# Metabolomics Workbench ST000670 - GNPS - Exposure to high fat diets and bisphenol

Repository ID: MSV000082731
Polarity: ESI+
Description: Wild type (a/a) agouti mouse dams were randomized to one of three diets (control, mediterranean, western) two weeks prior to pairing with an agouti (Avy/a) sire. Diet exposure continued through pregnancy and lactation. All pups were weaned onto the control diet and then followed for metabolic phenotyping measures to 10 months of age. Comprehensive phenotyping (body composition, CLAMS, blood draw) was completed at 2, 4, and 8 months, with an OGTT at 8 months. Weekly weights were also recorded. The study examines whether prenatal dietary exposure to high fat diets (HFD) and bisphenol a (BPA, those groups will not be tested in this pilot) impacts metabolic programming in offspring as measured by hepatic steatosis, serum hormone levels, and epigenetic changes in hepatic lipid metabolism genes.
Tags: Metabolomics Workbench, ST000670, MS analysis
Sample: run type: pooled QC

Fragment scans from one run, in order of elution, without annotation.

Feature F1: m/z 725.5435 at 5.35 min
184.0734 (2), 524.5006 (2), 540.4759 (2), 541.4754 (4), 542.4774 (11), 648.4894 (3), 665.4692 (4), 666.4732 (21), 678.5067 (5), 707.5660 (10), 725.5463 (100)

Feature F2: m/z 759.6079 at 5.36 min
184.0730 (33), 542.4791 (5), 666.4709 (10), 701.5572 (100), 725.5452 (35)

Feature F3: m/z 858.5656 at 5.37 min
59.0627 (8), 184.0716 (3), 217.1597 (4), 219.1741 (29), 260.1645 (3), 346.1769 (10), 564.3419 (27), 576.2695 (2), 632.3306 (15), 688.3910 (9), 744.4585 (2), 759.5515 (1), 778.5405 (3), 782.5121 (14), 799.5268 (2), 800.5739 (16), 817.5440 (40), 858.5706 (100)

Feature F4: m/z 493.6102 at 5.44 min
102.1282 (6), 307.1858 (4), 366.3772 (4), 430.3770 (5), 436.3480 (5), 447.3462 (13), 448.3484 (4), 469.3304 (100), 476.2901 (3)

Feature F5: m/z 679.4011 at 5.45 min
59.0627 (7), 184.0734 (14), 185.0760 (3), 340.3556 (7), 385.2967 (4), 519.3636 (4), 533.3846 (4), 621.3500 (12), 653.4388 (100), 670.4665 (35)

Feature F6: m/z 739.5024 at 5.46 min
528.4756 (31), 652.4666 (45), 680.4388 (5), 701.5549 (10), 711.4988 (40), 711.5406 (100), 739.5128 (23)

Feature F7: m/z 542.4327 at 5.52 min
114.0661 (32), 165.0906 (8), 166.0943 (3), 167.0701 (5), 167.0939 (3), 431.2675 (5), 431.3602 (89), 495.2879 (3), 507.3330 (15), 525.3492 (7), 542.4292 (100)

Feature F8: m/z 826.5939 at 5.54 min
184.0725 (31), 617.4559 (6), 643.4690 (20), 741.4429 (7), 767.4585 (20), 778.5369 (3), 800.5207 (42), 808.5817 (87), 826.5882 (100)

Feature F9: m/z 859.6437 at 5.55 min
184.0721 (9), 413.2652 (100), 469.3257 (14), 469.3615 (14), 643.4631 (16), 767.4563 (14), 799.5087 (3), 808.5800 (37), 826.5352 (62), 826.5859 (37), 859.6315 (42)

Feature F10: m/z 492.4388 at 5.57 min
102.1285 (21), 149.0209 (8), 165.0892 (16), 203.1042 (5), 204.1306 (5), 289.2870 (6), 307.1064 (13), 363.1681 (9), 419.2328 (11), 427.3567 (5), 428.3645 (21), 429.1056 (3), 429.3732 (100), 429.3987 (5), 445.3645 (42), 447.3466 (32), 475.3000 (24), 492.4324 (32)

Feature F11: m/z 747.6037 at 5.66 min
184.0728 (52), 465.3420 (4), 558.4835 (17), 569.4525 (4), 682.4752 (40), 689.5579 (13), 719.5737 (24), 729.5892 (3), 730.5338 (11), 741.5486 (100), 747.6001 (99)

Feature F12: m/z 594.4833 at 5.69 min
104.1069 (4), 124.9993 (1), 184.0719 (2), 327.0794 (4), 383.1388 (8), 439.2018 (15), 495.2666 (10), 551.3261 (15), 551.4272 (1), 551.4926 (1), 594.4849 (100)

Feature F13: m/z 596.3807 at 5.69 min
383.1415 (6), 439.2019 (15), 495.2644 (10), 551.3294 (23), 594.4837 (100), 596.3856 (28)

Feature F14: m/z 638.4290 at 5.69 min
88.1129 (28), 223.0516 (3), 279.1117 (7), 327.0789 (3), 335.1760 (4), 383.1425 (8), 439.2029 (27), 495.2691 (19), 509.1890 (20), 551.3259 (41), 565.2435 (13), 594.4868 (87), 596.3889 (44), 596.4893 (25), 621.3125 (100), 622.2770 (5), 638.4356 (86)

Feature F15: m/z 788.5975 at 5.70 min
184.0724 (11), 547.4724 (7), 569.4518 (20), 693.4460 (20), 730.5382 (48), 752.5182 (100), 788.5958 (16)

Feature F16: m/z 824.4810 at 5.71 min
184.0729 (4), 730.5399 (6), 822.4813 (100), 822.5547 (3), 824.4836 (88)

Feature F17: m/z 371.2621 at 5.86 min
86.1015 (15), 95.0810 (46), 104.1064 (5), 118.9211 (11), 162.9469 (13), 180.9538 (14), 198.9644 (100), 216.9773 (54), 258.0399 (38), 264.2733 (75)

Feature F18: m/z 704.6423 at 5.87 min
124.9998 (6), 184.0733 (100), 184.9607 (7), 185.0758 (40), 686.5663 (13), 702.3232 (8)

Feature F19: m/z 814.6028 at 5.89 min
184.0732 (41), 185.0759 (5), 756.5530 (72), 782.5615 (100), 814.6043 (14)

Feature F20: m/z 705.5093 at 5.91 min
184.0733 (100), 185.0765 (33), 186.0778 (14), 687.5685 (4), 703.3145 (3)

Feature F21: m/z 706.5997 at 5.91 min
184.0735 (100), 185.0764 (40), 186.0777 (29), 187.0804 (3), 688.5720 (3)

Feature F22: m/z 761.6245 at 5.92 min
184.0726 (42), 703.5734 (100), 744.5501 (61)

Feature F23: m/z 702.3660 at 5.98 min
184.0724 (100), 185.0755 (5), 685.5670 (3)

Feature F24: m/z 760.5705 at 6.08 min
184.0733 (55), 185.0761 (3), 186.0765 (2), 744.5502 (60), 760.5766 (100)

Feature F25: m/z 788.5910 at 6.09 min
184.0731 (43), 185.0749 (7), 186.0776 (4), 502.3265 (3), 599.5029 (9), 603.5367 (7), 605.5157 (9), 647.5016 (14), 725.5533 (3), 728.5196 (8), 728.5768 (14), 729.5009 (13), 730.5957 (24), 785.5771 (100)

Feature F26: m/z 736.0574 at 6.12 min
124.9995 (4), 184.0739 (100), 185.0761 (5), 186.0777 (5), 732.5514 (87)

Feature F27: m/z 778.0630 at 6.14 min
184.0726 (20), 568.5067 (22), 595.4653 (6), 692.4974 (34), 719.4661 (7), 727.5700 (7), 732.5535 (28), 733.5577 (7), 751.5723 (100)

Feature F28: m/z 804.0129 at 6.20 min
146.9818 (5), 184.0728 (78), 185.0768 (11), 413.2638 (4), 547.4022 (4), 599.5027 (9), 621.4836 (78), 681.4696 (86), 698.4979 (37), 745.4768 (77), 782.5678 (83), 783.5700 (100), 784.5742 (34), 785.5681 (3)

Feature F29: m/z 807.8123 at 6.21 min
124.9997 (5), 184.0729 (100), 184.9603 (4), 185.0756 (29), 804.9835 (12)

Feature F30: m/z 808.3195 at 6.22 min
184.0732 (100), 185.0762 (22), 186.0774 (7), 805.9818 (8)

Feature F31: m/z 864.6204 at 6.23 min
184.0734 (48), 185.0763 (9), 186.0780 (3), 806.5671 (65), 808.5751 (100), 864.6211 (16)

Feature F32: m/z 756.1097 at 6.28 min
184.0728 (63), 185.0759 (5), 717.5879 (17), 720.5529 (100)

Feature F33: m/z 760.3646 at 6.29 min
124.9998 (5), 184.0730 (100), 185.0759 (37), 186.0775 (19), 758.1401 (8), 758.5648 (5)

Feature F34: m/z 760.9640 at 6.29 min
124.9999 (4), 184.0733 (100), 185.0764 (36), 186.0778 (15), 758.1353 (4)

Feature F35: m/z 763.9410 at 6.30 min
124.9991 (4), 184.0735 (94), 185.0769 (32), 186.0781 (18), 579.5347 (22), 623.5027 (100), 760.5748 (78), 761.5783 (13)

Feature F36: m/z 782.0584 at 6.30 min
125.0004 (7), 184.0738 (100), 184.9609 (7), 185.1668 (3), 496.3407 (5), 623.5046 (6), 764.5262 (4), 780.0659 (17)

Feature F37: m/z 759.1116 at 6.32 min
86.0978 (6), 125.0001 (14), 184.0732 (100), 184.8505 (3), 184.8640 (5), 184.9599 (8), 185.0751 (23), 496.3399 (4), 756.1407 (6), 757.1405 (10)

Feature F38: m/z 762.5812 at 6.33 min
184.0730 (15), 185.0760 (7), 186.0774 (7), 187.0805 (1), 762.5800 (100)

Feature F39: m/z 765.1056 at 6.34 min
184.0734 (7), 185.0757 (3), 186.0772 (4), 579.5329 (36), 580.5356 (26), 623.5009 (32), 624.5051 (100), 762.5783 (61)

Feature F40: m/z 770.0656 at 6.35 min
184.0726 (21), 579.5334 (23), 580.5366 (100), 581.5403 (83), 597.4867 (4), 623.5014 (4), 624.5049 (13), 721.4736 (4), 722.4779 (3), 752.5503 (4), 753.5530 (7), 758.5682 (27), 759.5717 (25), 760.5748 (3), 765.5283 (11)

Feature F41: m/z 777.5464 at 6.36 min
184.0724 (25), 478.3276 (48), 479.3330 (7), 502.3272 (69), 503.3265 (9), 575.4996 (24), 576.5042 (7), 579.5320 (25), 580.5364 (94), 581.5403 (100), 598.4911 (6), 721.4711 (7), 737.4463 (9), 758.5687 (39), 759.5690 (36), 770.0602 (9), 770.5666 (63), 777.5460 (69)

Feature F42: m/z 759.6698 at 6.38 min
86.0977 (4), 124.9999 (9), 184.0729 (100), 184.8510 (3), 184.8636 (5), 184.9593 (8), 185.0750 (36), 496.3377 (3), 497.3417 (5), 757.1393 (22)

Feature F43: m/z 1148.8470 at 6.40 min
184.0729 (7), 579.5341 (100), 751.5392 (3), 758.5667 (51), 759.5701 (21), 760.5734 (4), 768.5839 (9), 780.5485 (38), 781.5518 (23), 782.5629 (10)

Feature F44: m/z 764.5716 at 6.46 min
184.0733 (51), 579.5342 (99), 623.5024 (23), 746.5692 (100)

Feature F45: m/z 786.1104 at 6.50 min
124.9996 (5), 184.0728 (100), 185.0757 (27), 186.0771 (6), 784.0682 (3)

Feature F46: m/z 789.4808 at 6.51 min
124.9996 (3), 184.0726 (100), 185.0753 (34), 186.0766 (21), 187.0791 (6), 731.6006 (4), 772.5745 (4), 784.5798 (4), 785.5829 (33), 786.5877 (75)

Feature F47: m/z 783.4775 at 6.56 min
184.0735 (100), 185.0759 (10), 772.5829 (18), 781.0667 (3)

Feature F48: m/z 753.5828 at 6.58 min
184.0733 (17), 570.5209 (17), 580.5380 (2), 601.5187 (63), 694.5114 (29), 742.5736 (39), 753.5876 (100)

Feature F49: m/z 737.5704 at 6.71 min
184.0727 (15), 185.0760 (6), 186.0770 (5), 187.0795 (1), 203.1790 (1), 266.2826 (2), 269.2268 (1), 279.2696 (2), 330.2786 (1), 361.2735 (16), 364.2599 (7), 438.2935 (1), 484.2815 (1), 583.5050 (5), 706.5117 (1), 724.5236 (15), 737.5770 (100)

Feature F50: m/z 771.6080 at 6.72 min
124.9996 (1), 184.0730 (31), 185.0763 (5), 186.0767 (4), 723.4889 (1), 760.5828 (21), 761.5876 (3), 771.5984 (100)

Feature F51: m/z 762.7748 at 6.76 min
124.9999 (4), 184.0733 (100), 185.0762 (43), 186.0779 (23), 760.1501 (9)

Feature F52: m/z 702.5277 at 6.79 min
266.2823 (6), 279.2684 (5), 337.2731 (78), 338.2769 (21), 339.2791 (18), 364.2599 (34), 365.2633 (11), 366.2660 (6), 559.5099 (20), 561.5189 (19), 700.5259 (82), 702.5333 (100)

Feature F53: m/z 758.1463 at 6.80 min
184.0736 (100), 185.0763 (5)

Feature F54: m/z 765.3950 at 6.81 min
184.0737 (37), 185.0763 (15), 186.0775 (12), 580.5368 (7), 763.5931 (100)

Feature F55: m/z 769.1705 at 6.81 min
184.0739 (100), 185.0765 (9), 627.5337 (3), 628.5374 (10), 760.5847 (75), 761.5873 (20), 765.5986 (5)

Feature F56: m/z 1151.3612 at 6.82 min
184.0734 (57), 760.5818 (24), 761.5866 (6), 782.5652 (26), 783.5682 (5), 794.6037 (100)

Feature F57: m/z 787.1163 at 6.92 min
86.0978 (5), 125.0000 (12), 184.0733 (100), 184.8642 (3), 184.9604 (7), 185.0753 (21), 524.3710 (3), 784.0788 (6), 785.0815 (10)

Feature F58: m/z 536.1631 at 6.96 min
149.0440 (5), 167.0546 (7), 223.0630 (3), 239.0946 (4), 281.0506 (13), 283.0306 (3), 299.0615 (86), 344.9758 (12), 359.0283 (10), 415.0359 (22), 503.1071 (33), 519.1371 (25), 536.1646 (100)

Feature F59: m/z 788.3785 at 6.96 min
124.9997 (4), 184.0730 (100), 185.0757 (41), 186.0776 (19), 786.0792 (11)

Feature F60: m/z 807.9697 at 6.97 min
184.0732 (100), 185.0761 (21), 186.0781 (8), 603.5314 (5), 625.5142 (22), 749.5077 (30), 786.6005 (43), 787.6021 (51), 788.6049 (83)
